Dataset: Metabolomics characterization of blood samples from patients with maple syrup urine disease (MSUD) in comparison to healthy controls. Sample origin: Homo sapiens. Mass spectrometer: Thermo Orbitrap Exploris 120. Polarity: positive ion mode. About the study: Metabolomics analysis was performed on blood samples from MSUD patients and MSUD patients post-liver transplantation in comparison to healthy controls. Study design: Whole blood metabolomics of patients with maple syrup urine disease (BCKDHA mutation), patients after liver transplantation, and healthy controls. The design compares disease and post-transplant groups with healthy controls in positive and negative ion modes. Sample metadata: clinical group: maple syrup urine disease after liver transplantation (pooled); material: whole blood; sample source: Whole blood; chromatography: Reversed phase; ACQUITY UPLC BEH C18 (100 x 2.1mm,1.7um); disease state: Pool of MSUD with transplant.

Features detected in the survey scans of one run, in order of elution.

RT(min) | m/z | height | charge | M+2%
1.86 | 203.2006 | 1.4e5 | - | -
1.86 | 458.3114 | 1.3e5 | - | -
1.86 | 479.2963 | 1.3e5 | - | -
1.86 | 534.3191 | 7.7e5 | 1 | -
1.86 | 367.0739 | 2.6e5 | - | -
1.86 | 358.3680 | 2.1e5 | - | -
1.86 | 126.9721 | 2.0e5 | - | -
1.86 | 467.3479 | 1.9e5 | - | -
1.86 | 284.3312 | 1.5e5 | - | -
1.86 | 183.9883 | 1.4e5 | - | -
1.86 | 120.0257 | 1.4e5 | - | -
1.86 | 89.0084 | 1.3e5 | - | -
1.87 | 414.3003 | 7.8e5 | 1 | -
1.87 | 99.0139 | 7.6e5 | - | -
1.87 | 472.2391 | 2.1e5 | - | -
1.87 | 358.2588 | 2.0e5 | - | -
1.87 | 488.2767 | 1.8e5 | - | -
1.87 | 225.1849 | 1.5e5 | - | -
1.87 | 400.2695 | 8.6e5 | 1 | -
1.87 | 496.3035 | 7.4e5 | 1 | -
1.87 | 293.2111 | 5.3e5 | - | -
1.87 | 463.2330 | 5.1e5 | - | -
1.87 | 372.2744 | 3.9e5 | - | -
1.87 | 311.2217 | 3.8e5 | - | -
1.87 | 568.8167 | 2.4e5 | 2 | -
1.87 | 472.3034 | 2.0e5 | - | -
1.87 | 504.2411 | 1.9e5 | - | -
1.87 | 422.2023 | 1.7e5 | - | -
1.87 | 116.0708 | 1.5e5 | - | -
1.87 | 209.0129 | 1.0e5 | - | -
1.88 | 538.3507 | 5.9e5 | 1 | -
1.88 | 414.3578 | 4.4e5 | - | -
1.88 | 478.2928 | 4.2e5 | - | -
1.88 | 526.2650 | 3.3e5 | - | -
1.88 | 354.2334 | 3.2e5 | - | -
1.88 | 213.6005 | 3.1e5 | - | -
1.88 | 376.3058 | 2.3e5 | - | -
1.88 | 470.2415 | 2.0e5 | - | -
1.88 | 385.1676 | 1.7e5 | - | -
1.88 | 455.3926 | 1.7e5 | - | -
1.88 | 405.2246 | 8.3e5 | 1 | -
1.88 | 479.2472 | 3.6e5 | 2 | -
1.88 | 94.0452 | 1.9e5 | - | -
1.88 | 192.1383 | 1.8e5 | - | -
1.88 | 283.1904 | 1.7e5 | - | -
1.88 | 430.3891 | 1.6e5 | - | -
1.88 | 385.2584 | 1.5e5 | - | -
1.88 | 409.2572 | 1.4e5 | - | -
1.88 | 243.1955 | 1.2e5 | - | -
1.88 | 244.1907 | 1.1e5 | - | -
1.88 | 421.1988 | 7.4e5 | - | -
1.88 | 402.2850 | 5.9e5 | 1 | -
1.88 | 313.2373 | 5.6e5 | 1 | -
1.88 | 423.2144 | 5.6e5 | 1 | -
1.88 | 378.2405 | 5.4e5 | - | -
1.88 | 369.2037 | 5.2e5 | - | -
1.88 | 373.1984 | 4.0e5 | - | -
1.88 | 296.2301 | 2.6e5 | - | -
1.88 | 408.2445 | 2.1e5 | - | -
1.88 | 112.5197 | 2.0e5 | - | -
1.88 | 221.1172 | 1.8e5 | - | -
1.88 | 183.9882 | 1.7e5 | - | -
1.88 | 547.2902 | 1.7e5 | - | -
1.88 | 397.2779 | 1.5e5 | - | -
1.88 | 519.2913 | 1.5e5 | - | -
1.88 | 318.1911 | 1.3e5 | - | -
1.88 | 470.3113 | 1.3e5 | - | -
1.88 | 489.2807 | 1.3e5 | - | -
1.88 | 367.1880 | 1.3e5 | - | -
1.88 | 510.3189 | 1.2e5 | - | -
1.88 | 155.9933 | 1.2e5 | - | -
1.88 | 341.2322 | 1.2e5 | - | -
1.88 | 281.2110 | 1.1e5 | - | -
1.88 | 265.1801 | 1.1e5 | - | -
1.88 | 241.1799 | 1.1e5 | - | -
1.88 | 332.2067 | 1.1e5 | - | -
1.88 | 255.2319 | 1.1e5 | - | -
1.88 | 279.1955 | 1.1e5 | - | -
1.89 | 368.2431 | 5.9e5 | 1 | -
1.89 | 454.3893 | 5.6e5 | - | -
1.89 | 389.1724 | 4.0e5 | - | -
1.89 | 367.2477 | 3.8e5 | - | -
1.89 | 98.0137 | 2.3e5 | - | -
1.89 | 362.2901 | 2.0e5 | - | -
1.89 | 464.7433 | 1.8e5 | - | -
1.89 | 297.2061 | 1.5e5 | - | -
1.89 | 560.3340 | 1.4e5 | - | -
1.89 | 522.3555 | 2.1e5 | - | -
1.89 | 426.2852 | 2.0e5 | - | -
1.89 | 258.2064 | 1.0e5 | - | -
1.90 | 375.2141 | 6.8e5 | 1 | -
1.90 | 391.1881 | 4.8e5 | - | -
1.90 | 119.0138 | 4.8e5 | - | -
1.90 | 328.2483 | 1.9e5 | - | -
1.90 | 251.1279 | 1.5e5 | - | -
1.90 | 399.2935 | 1.5e5 | - | -
1.90 | 544.3034 | 1.3e5 | - | -
1.90 | 574.8671 | 1.2e5 | - | -
1.90 | 472.3268 | 1.2e5 | - | -
1.90 | 477.2477 | 1.1e5 | - | -
1.90 | 370.2588 | 8.3e5 | 1 | -
1.90 | 330.2639 | 6.4e5 | - | -
1.90 | 396.2744 | 5.8e5 | - | -
1.90 | 317.2110 | 4.2e5 | - | -
1.90 | 358.2952 | 3.8e5 | - | -
1.90 | 297.2424 | 2.7e5 | - | -
1.90 | 518.2877 | 2.3e5 | - | -
1.90 | 392.2429 | 2.1e5 | - | -
1.90 | 356.2433 | 1.8e5 | - | -
1.90 | 183.9873 | 1.7e5 | - | -
1.90 | 371.3268 | 1.7e5 | - | -
1.90 | 431.2398 | 1.6e5 | - | -
1.90 | 393.2039 | 1.2e5 | - | -
1.90 | 491.2618 | 1.2e5 | - | -
1.90 | 440.3007 | 1.1e5 | - | -
1.90 | 539.3117 | 1.1e5 | - | -
1.91 | 464.2422 | 3.1e5 | - | -
1.91 | 329.0051 | 2.6e5 | - | -
1.91 | 457.2337 | 2.2e5 | - | -
1.91 | 397.1992 | 1.9e5 | - | -
1.91 | 350.2405 | 1.8e5 | - | -
1.91 | 454.3164 | 1.8e5 | - | -
1.91 | 413.1723 | 1.5e5 | - | -
1.91 | 393.2861 | 1.3e5 | - | -
1.91 | 379.2466 | 1.2e5 | - | -
1.91 | 407.2404 | 9.1e5 | - | -
1.91 | 541.3279 | 3.0e5 | - | -
1.91 | 327.0081 | 2.9e5 | - | -
1.91 | 279.2318 | 2.7e5 | - | -
1.91 | 420.2743 | 2.5e5 | - | -
1.91 | 431.2062 | 1.7e5 | - | -
1.91 | 456.4050 | 1.7e5 | - | -
1.91 | 421.3173 | 1.7e5 | - | -
1.91 | 498.2730 | 1.3e5 | - | -
1.91 | 267.1955 | 1.2e5 | - | -
1.91 | 505.2765 | 1.2e5 | - | -
1.91 | 213.1477 | 1.1e5 | - | -
1.92 | 99.0139 | 6.7e5 | - | -
1.92 | 398.2901 | 5.3e5 | - | -
1.92 | 430.3163 | 5.0e5 | 1 | -
1.92 | 109.5219 | 4.5e5 | - | -
1.92 | 494.2878 | 3.3e5 | - | -
1.92 | 462.2976 | 2.7e5 | - | -
1.92 | 480.3085 | 2.3e5 | - | -
1.92 | 297.1333 | 2.0e5 | - | -
1.92 | 155.9929 | 1.8e5 | - | -
1.92 | 116.5244 | 1.6e5 | - | -
1.92 | 303.1737 | 1.4e5 | - | -
1.92 | 830.5548 | 1.3e5 | - | -
1.92 | 237.1849 | 1.3e5 | - | -
1.92 | 808.5690 | 1.1e5 | - | -
1.92 | 388.1965 | 7.6e5 | - | -
1.92 | 235.1329 | 7.0e5 | - | -
1.92 | 433.2545 | 6.4e5 | - | -
1.92 | 349.2373 | 6.4e5 | - | -
1.92 | 277.2162 | 4.6e5 | - | -
1.92 | 311.1853 | 4.2e5 | - | -
1.92 | 287.1470 | 3.9e5 | - | -
1.92 | 556.3147 | 2.9e5 | 2 | -
1.92 | 400.3057 | 2.3e5 | - | -
1.92 | 426.1525 | 1.8e5 | - | -
1.92 | 546.3202 | 1.7e5 | - | -
1.92 | 410.1779 | 1.7e5 | - | -
1.92 | 177.1274 | 1.5e5 | - | -
1.92 | 478.2573 | 1.4e5 | - | -
1.92 | 453.1884 | 1.4e5 | - | -
1.92 | 779.4282 | 1.4e5 | - | -
1.92 | 217.1223 | 1.3e5 | - | -
1.92 | 342.2639 | 1.2e5 | - | -
1.92 | 209.0129 | 1.1e5 | - | -
1.92 | 281.2111 | 1.1e5 | - | -
1.92 | 341.2110 | 1.1e5 | - | -
1.92 | 452.2491 | 1.1e5 | - | -
1.92 | 359.2986 | 1.0e5 | - | -
1.93 | 130.5218 | 5.4e5 | - | -
1.93 | 790.5598 | 4.8e5 | 1 | -
1.93 | 582.3305 | 2.3e5 | 1 | -
1.93 | 541.8297 | 2.2e5 | - | -
1.93 | 445.2463 | 2.2e5 | - | -
1.93 | 394.2586 | 2.1e5 | - | -
1.93 | 90.0082 | 2.0e5 | - | -
1.93 | 570.3291 | 1.6e5 | - | -
1.93 | 465.1802 | 1.6e5 | - | -
1.93 | 553.3097 | 1.5e5 | - | -
1.93 | 814.5605 | 1.5e5 | - | -
1.93 | 442.3163 | 1.4e5 | - | -
1.93 | 507.2780 | 1.3e5 | - | -
1.93 | 262.0863 | 3.0e5 | - | -
1.93 | 485.2651 | 2.2e5 | 2 | -
1.93 | 135.0805 | 1.6e5 | - | -
1.93 | 360.2745 | 1.2e5 | - | -
1.93 | 404.2197 | 8.2e5 | - | -
1.93 | 351.1932 | 3.7e5 | - | -
1.93 | 568.3149 | 3.4e5 | - | -
1.93 | 510.2385 | 2.7e5 | - | -
1.93 | 201.1849 | 2.2e5 | - | -
1.93 | 255.1955 | 1.7e5 | - | -
1.93 | 563.3355 | 1.7e5 | - | -
1.93 | 846.4419 | 1.4e5 | - | -
1.93 | 282.5995 | 1.4e5 | - | -
1.94 | 409.1750 | 7.3e5 | - | -
1.94 | 425.1490 | 6.3e5 | - | -
1.94 | 295.1904 | 4.4e5 | - | -
1.94 | 406.2434 | 1.6e5 | - | -
1.94 | 560.8191 | 1.5e5 | - | -
1.94 | 482.2068 | 1.4e5 | - | -
1.94 | 454.3891 | 1.3e5 | - | -
1.94 | 369.2634 | 1.1e5 | - | -
1.94 | 256.2271 | 1.0e5 | - | -
1.94 | 561.8270 | 2.8e5 | - | -
1.94 | 183.9882 | 2.4e5 | - | -
1.94 | 569.8243 | 1.8e5 | - | -
1.94 | 112.5196 | 1.6e5 | - | -
1.94 | 331.2672 | 1.3e5 | - | -
1.95 | 582.8323 | 1.6e5 | - | -
1.95 | 172.1696 | 1.2e5 | - | -
1.95 | 179.1066 | 6.4e5 | - | -
1.95 | 528.3076 | 1.4e5 | - | -
1.95 | 213.1486 | 1.2e5 | - | -
1.95 | 559.3096 | 1.1e5 | - | -
1.95 | 547.3242 | 1.1e5 | - | -
1.96 | 562.3332 | 6.7e5 | 2 | -
1.96 | 500.2772 | 6.0e5 | - | -
1.96 | 255.5823 | 5.9e5 | 2 | -
1.96 | 561.3253 | 4.9e5 | - | -
1.96 | 368.4250 | 4.7e5 | 1 | -
1.96 | 373.2947 | 2.9e5 | - | -
1.96 | 542.3234 | 2.8e5 | 1 | -
1.96 | 488.3007 | 2.6e5 | - | -
1.96 | 560.3173 | 2.2e5 | - | -
1.96 | 575.2768 | 2.0e5 | - | -
1.96 | 515.1364 | 1.8e5 | - | -
1.96 | 249.1486 | 1.7e5 | - | -
1.96 | 788.5439 | 1.6e5 | - | -
1.96 | 492.2726 | 1.6e5 | - | -
1.96 | 329.1497 | 1.5e5 | - | -
1.96 | 749.4240 | 1.5e5 | - | -
1.96 | 426.3215 | 1.5e5 | - | -
1.96 | 408.1831 | 1.5e5 | - | -
1.96 | 816.5755 | 1.4e5 | - | -
1.96 | 540.3195 | 1.4e5 | - | -
1.96 | 534.3192 | 1.2e5 | - | -
1.96 | 473.2647 | 1.4e6 | 1 | -
1.96 | 281.1383 | 4.0e5 | - | -
1.96 | 434.2449 | 2.5e5 | - | -
1.96 | 867.3722 | 2.1e5 | 1 | -
1.96 | 300.2533 | 2.0e5 | - | -
1.96 | 818.5916 | 1.8e5 | - | -
1.97 | 235.0690 | 3.4e5 | - | -
1.97 | 276.0956 | 2.1e5 | - | -
1.97 | 851.3986 | 1.7e5 | - | -
1.97 | 280.2635 | 1.2e5 | - | -
1.97 | 486.3428 | 1.1e5 | - | -
1.97 | 455.1656 | 4.6e5 | 1 | -
1.97 | 458.2539 | 3.0e5 | - | -
1.97 | 359.2202 | 2.9e5 | - | -
1.97 | 295.1176 | 1.7e5 | - | -
1.97 | 498.3428 | 1.3e5 | - | -
1.97 | 413.2875 | 4.0e5 | - | -
1.97 | 422.2900 | 2.4e5 | - | -
1.97 | 429.2610 | 1.6e5 | - | -
1.98 | 191.1430 | 4.0e5 | - | -
1.98 | 351.2529 | 2.7e5 | - | -
1.98 | 378.2124 | 1.7e5 | - | -
1.98 | 399.2138 | 1.5e5 | - | -
1.98 | 99.0137 | 4.5e5 | - | -
1.98 | 386.2901 | 4.1e5 | 1 | -
1.98 | 518.3239 | 3.4e5 | 1 | -
1.98 | 354.2639 | 2.6e5 | - | -
1.98 | 352.2482 | 2.1e5 | - | -
1.98 | 391.3055 | 1.6e5 | - | -
1.98 | 381.2035 | 1.2e5 | - | -
1.98 | 444.3319 | 1.2e5 | - | -
1.98 | 355.2842 | 1.1e5 | - | -
1.99 | 380.2794 | 4.4e5 | - | -
1.99 | 404.2794 | 2.1e5 | - | -
1.99 | 373.1775 | 2.1e5 | - | -
1.99 | 391.2455 | 3.2e5 | - | -
1.99 | 172.9563 | 2.7e5 | - | -
1.99 | 312.1594 | 2.4e5 | - | -
1.99 | 103.0505 | 1.3e5 | - | -
1.99 | 403.2446 | 1.2e5 | - | -
1.99 | 574.3515 | 1.1e5 | - | -
2.00 | 356.2796 | 2.6e5 | - | -
2.00 | 375.1932 | 1.5e5 | - | -
2.00 | 426.2617 | 1.4e5 | - | -
2.00 | 378.2638 | 1.2e5 | - | -
2.00 | 307.2269 | 1.1e5 | - | -
2.00 | 415.3252 | 1.1e5 | - | -
2.00 | 407.2194 | 1.8e5 | - | -
2.00 | 470.3476 | 1.1e5 | - | -
2.00 | 402.2382 | 1.1e5 | - | -
2.00 | 500.3585 | 1.0e5 | - | -
2.01 | 167.0703 | 7.5e5 | - | -
2.01 | 120.0151 | 2.5e5 | - | -
2.01 | 490.2910 | 1.7e5 | - | -
2.01 | 384.3109 | 1.2e5 | - | -
2.01 | 384.2745 | 7.0e5 | 1 | -
2.01 | 282.9104 | 5.9e5 | - | -
2.01 | 301.2162 | 3.1e5 | - | -
2.01 | 90.0085 | 3.0e5 | - | -
2.01 | 333.2424 | 2.9e5 | - | -
2.01 | 310.1620 | 2.1e5 | - | -
2.01 | 370.2952 | 1.9e5 | - | -
2.01 | 456.3321 | 1.7e5 | - | -
2.01 | 315.2317 | 1.7e5 | - | -
2.01 | 314.2690 | 1.6e5 | - | -
2.01 | 419.2494 | 1.5e5 | - | -
2.01 | 131.0351 | 1.1e5 | - | -
2.01 | 388.3057 | 1.1e5 | - | -
2.02 | 450.2173 | 3.7e5 | - | -
2.02 | 88.5091 | 3.1e5 | - | -
2.02 | 386.2092 | 2.6e5 | 1 | -
2.02 | 406.2951 | 1.3e5 | - | -
2.02 | 405.1593 | 1.3e5 | - | -
2.02 | 269.2111 | 1.2e5 | - | -
2.02 | 200.9957 | 1.1e5 | - | -
2.02 | 89.0084 | 1.1e5 | - | -
2.02 | 414.2405 | 8.7e5 | 1 | -
2.02 | 227.1241 | 1.9e5 | - | -
2.02 | 406.2072 | 1.6e5 | - | -
2.02 | 325.2373 | 1.4e5 | - | -
2.02 | 109.5243 | 1.3e5 | - | -
2.02 | 223.9884 | 1.2e6 | - | -
2.02 | 526.2931 | 1.2e6 | 1 | -
2.02 | 568.3400 | 6.4e5 | 1 | -
2.02 | 118.5279 | 5.1e5 | - | -
2.02 | 195.9934 | 4.2e5 | - | -
2.02 | 299.2581 | 3.4e5 | - | -
2.02 | 382.2951 | 2.9e5 | 1 | -
2.02 | 167.9985 | 2.8e5 | - | -
2.02 | 399.7638 | 2.6e5 | - | -
2.02 | 152.9949 | 2.5e5 | - | -
2.02 | 412.2146 | 2.0e5 | - | -
2.02 | 206.6108 | 1.5e5 | - | -
2.02 | 452.2143 | 1.3e5 | - | -
2.02 | 420.7639 | 1.3e5 | - | -
2.02 | 458.3477 | 1.2e5 | - | -
2.02 | 424.3059 | 1.2e5 | - | -
2.02 | 408.2744 | 1.1e5 | - | -
2.02 | 408.3319 | 1.1e5 | - | -
2.02 | 165.9909 | 1.0e5 | - | -
2.03 | 109.0226 | 1.4e6 | - | -
2.03 | 130.5334 | 1.0e6 | - | -
2.03 | 99.0139 | 6.6e5 | - | -
2.03 | 180.9898 | 4.3e5 | - | -
2.03 | 331.2267 | 3.8e5 | - | -
2.03 | 207.0175 | 3.3e5 | - | -
2.03 | 77.9988 | 2.9e5 | - | -
2.03 | 407.2495 | 2.2e5 | - | -
2.03 | 274.6253 | 2.2e5 | - | -
2.03 | 200.9724 | 2.1e5 | - | -
2.03 | 287.8888 | 2.0e5 | - | -
2.03 | 428.3371 | 1.5e5 | - | -
2.03 | 181.9882 | 1.5e5 | - | -
2.03 | 170.0964 | 1.4e5 | - | -
2.03 | 407.7564 | 1.4e5 | - | -
2.03 | 385.7483 | 1.3e5 | - | -
2.03 | 422.1860 | 1.3e5 | - | -
2.03 | 307.2479 | 1.2e5 | - | -
2.03 | 510.3916 | 1.1e5 | - | -
2.03 | 442.3527 | 1.1e5 | - | -
2.03 | 548.2749 | 1.0e5 | - | -
2.03 | 111.5221 | 6.2e5 | - | -
2.03 | 394.2951 | 3.0e5 | 1 | -
2.03 | 418.7479 | 2.8e5 | - | -
2.03 | 281.2475 | 2.6e5 | - | -
2.03 | 290.6096 | 2.5e5 | - | -
2.03 | 410.2901 | 2.2e5 | - | -
2.03 | 328.9154 | 2.1e5 | - | -
2.03 | 163.9905 | 2.1e5 | - | -
2.03 | 441.1885 | 1.8e5 | - | -
2.03 | 328.2846 | 1.3e5 | - | -
2.03 | 224.9885 | 1.3e5 | - | -
2.03 | 114.0664 | 1.2e5 | - | -
2.03 | 386.3266 | 1.1e5 | - | -
2.04 | 412.3058 | 1.4e6 | 1 | -
2.04 | 131.5336 | 1.0e6 | - | -
2.04 | 159.9692 | 7.3e5 | - | -
2.04 | 405.2038 | 7.0e5 | - | -
2.04 | 97.5145 | 6.0e5 | - | -
2.04 | 205.0171 | 5.5e5 | - | -
2.04 | 372.3108 | 4.3e5 | - | -
2.04 | 414.3213 | 4.2e5 | - | -
2.04 | 183.9885 | 3.8e5 | - | -
2.04 | 356.3159 | 3.5e5 | 1 | -
2.04 | 344.2795 | 3.4e5 | - | -
2.04 | 364.2846 | 2.4e5 | - | -
2.04 | 452.2774 | 2.0e5 | - | -
2.04 | 267.0426 | 1.7e5 | - | -
2.04 | 371.3349 | 1.7e5 | - | -
2.04 | 382.2718 | 1.6e5 | - | -
2.04 | 371.2192 | 1.5e5 | - | -
2.04 | 132.0769 | 1.4e5 | - | -
2.04 | 139.9633 | 1.2e5 | - | -
2.04 | 388.2846 | 1.1e5 | - | -
2.04 | 512.3348 | 1.1e5 | - | -
2.04 | 120.0257 | 1.0e5 | - | -
2.04 | 389.2299 | 6.9e5 | 1 | -
2.04 | 132.5313 | 4.2e5 | - | -
